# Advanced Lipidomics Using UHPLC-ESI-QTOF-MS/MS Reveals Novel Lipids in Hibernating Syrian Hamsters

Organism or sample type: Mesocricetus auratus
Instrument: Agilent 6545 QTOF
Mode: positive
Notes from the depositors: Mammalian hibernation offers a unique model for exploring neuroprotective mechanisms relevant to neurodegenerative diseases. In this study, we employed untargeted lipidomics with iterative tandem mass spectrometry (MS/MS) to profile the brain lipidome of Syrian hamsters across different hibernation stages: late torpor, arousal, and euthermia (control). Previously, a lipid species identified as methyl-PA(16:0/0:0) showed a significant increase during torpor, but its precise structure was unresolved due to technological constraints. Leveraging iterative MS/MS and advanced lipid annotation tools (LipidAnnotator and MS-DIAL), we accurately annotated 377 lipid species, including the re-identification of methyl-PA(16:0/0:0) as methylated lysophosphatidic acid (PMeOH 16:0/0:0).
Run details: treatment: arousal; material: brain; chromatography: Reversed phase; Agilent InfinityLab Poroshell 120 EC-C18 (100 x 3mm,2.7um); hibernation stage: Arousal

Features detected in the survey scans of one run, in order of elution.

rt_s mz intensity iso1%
271 416.373 8.4e2 -
271 167.034 5.8e2 -
271 336.317 5.7e2 -
271 252.159 5.5e2 -
273 472.410 2.4e3 34
273 281.295 5.9e2 -
274 370.387 1.2e3 -
274 816.640 1.1e3 70
274 400.346 8.5e2 -
275 852.230 1.1e3 -
275 893.257 1.0e3 -
275 688.161 8.2e2 -
275 477.310 6.1e2 -
275 152.144 6.0e2 -
275 703.533 5.6e2 -
276 603.452 1.9e3 -
276 772.613 1.5e3 36
276 531.370 1.4e3 -
276 567.379 7.0e2 -
276 440.358 5.5e2 -
277 545.400 5.8e2 -
278 159.036 5.7e2 -
278 402.233 5.3e2 -
279 395.399 2.2e3 -
279 547.367 5.6e2 -
280 728.587 1.5e3 50
280 165.965 7.1e2 -
280 629.468 6.4e2 -
281 824.518 1.1e3 -
282 241.003 1.7e3 -
283 684.562 1.6e3 45
283 178.132 7.9e2 -
284 934.639 2.6e3 61
284 975.666 1.8e3 72
284 357.147 9.3e2 -
284 825.521 7.0e2 -
284 156.102 5.3e2 -
285 433.285 7.1e2 -
286 169.133 8.1e2 -
286 421.355 5.2e2 -
287 640.535 1.5e3 43
288 354.373 7.3e2 -
288 312.326 6.5e2 -
288 412.425 6.3e2 -
288 314.933 5.7e2 -
289 612.162 1.6e3 59
289 457.405 5.7e2 -
289 509.461 5.2e2 -
290 741.194 1.3e3 -
290 178.125 1.0e3 -
290 210.113 5.9e2 -
291 596.509 1.2e3 55
291 116.144 9.5e2 -
291 616.467 5.8e2 -
291 442.300 5.2e2 -
292 477.368 3.5e3 39
292 192.138 6.2e2 -
292 264.964 5.3e2 -
293 103.131 2.4e3 -
293 421.360 6.7e2 -
294 421.327 6.2e2 -
294 167.964 5.9e2 -
294 181.169 5.3e2 -
295 171.156 8.2e2 -
296 552.483 1.5e3 46
296 441.298 1.0e3 -
297 242.977 8.6e2 -
297 849.506 7.2e2 70
297 940.468 5.4e2 129
298 252.123 5.6e2 -
299 419.315 4.5e3 35
299 360.324 3.5e3 27
299 1086.045 2.1e3 106
299 1108.029 1.9e3 108
299 1097.037 1.5e3 105
299 1119.018 1.3e3 114
299 1130.011 1.1e3 115
299 376.297 1.0e3 -
299 548.503 6.1e2 -
299 190.126 5.8e2 -
299 1152.494 5.2e2 -
300 1140.998 9.3e2 105
301 399.349 1.3e3 -
301 455.347 5.9e2 -
301 109.101 5.3e2 -
302 657.235 4.7e3 30
302 1119.996 3.0e3 98
302 508.457 1.7e3 -
302 842.580 7.3e2 -
303 1098.016 4.2e3 103
303 1076.032 4.1e3 112
303 1109.007 3.7e3 115
303 112.112 1.2e3 -
303 1494.828 1.1e3 84
303 1130.991 1.0e3 112
303 1213.969 8.7e2 129
303 232.930 8.2e2 -
303 1472.845 7.5e2 100
303 529.422 7.0e2 -
303 1307.946 5.3e2 -
